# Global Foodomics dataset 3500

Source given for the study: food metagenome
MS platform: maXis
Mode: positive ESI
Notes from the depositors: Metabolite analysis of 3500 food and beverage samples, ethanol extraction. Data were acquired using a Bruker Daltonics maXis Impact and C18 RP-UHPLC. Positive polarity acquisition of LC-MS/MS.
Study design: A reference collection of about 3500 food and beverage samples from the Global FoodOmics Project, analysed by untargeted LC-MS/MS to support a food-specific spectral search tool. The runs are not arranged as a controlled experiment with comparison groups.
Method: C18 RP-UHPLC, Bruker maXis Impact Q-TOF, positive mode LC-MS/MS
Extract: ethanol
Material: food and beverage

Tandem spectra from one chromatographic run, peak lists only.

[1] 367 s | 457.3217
over 60% | 230.2513
25 to 60% | 383.3214
5 to 25% | 137.0623 457.3206 413.3326 114.1048 231.2545 427.3086 455.2489 384.3257

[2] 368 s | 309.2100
over 60% | 177.0936 151.0777
25 to 60% | 146.0749
5 to 25% | 178.0973 147.0803 162.0697 152.0811 121.0671
up to 5% | 117.0720 145.0672

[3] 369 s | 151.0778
over 60% | 107.0515
25 to 60% | 105.0363 151.0779
5 to 25% | 135.0456 108.0567 79.0569 89.0410 93.0355 90.0486 91.0572

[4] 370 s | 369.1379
over 60% | 177.0572 145.0306
5 to 25% | 253.0891 151.0778 285.1159 161.0620 137.0620 149.0620 117.0358 178.0603

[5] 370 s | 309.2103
over 60% | 151.0777 177.0936
25 to 60% | 137.0618 146.0750
5 to 25% | 152.0815 162.0696 145.0670 178.0972 147.0810 117.0720

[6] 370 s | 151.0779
over 60% | 107.0516
25 to 60% | 105.0360 135.0468 151.0779
5 to 25% | 108.0578 89.0408 79.0569 93.0365 91.0568 78.0490

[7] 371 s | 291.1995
over 60% | 191.1097 176.0860
25 to 60% | 160.0909
5 to 25% | 151.0779 161.0623 177.0906 192.1133 145.0671 189.0942 161.0961

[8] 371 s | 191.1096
over 60% | 160.0909 145.0670
25 to 60% | 161.0623 191.1093 133.0671 159.0831 151.0779 176.0860 117.0721
5 to 25% | 147.0827

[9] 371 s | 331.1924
over 60% | 177.0575 145.0308
25 to 60% | 107.0884
5 to 25% | 151.0780 117.0358 93.0725 149.0622 135.1199 331.1926 178.0609

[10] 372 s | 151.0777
over 60% | 107.0516
25 to 60% | 105.0363 135.0464 151.0778
5 to 25% | 108.0575 79.0573 89.0414 93.0360 78.0498 91.0565

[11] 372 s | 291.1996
over 60% | 191.1096 176.0860
25 to 60% | 160.0908
5 to 25% | 161.0623 151.0781 177.0904 192.1131 145.0672 189.0941 161.0959

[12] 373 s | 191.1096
over 60% | 160.0905 145.0674
25 to 60% | 161.0622 117.0723 159.0828 133.0678 191.1084 176.0858
5 to 25% | 151.0784 129.0728
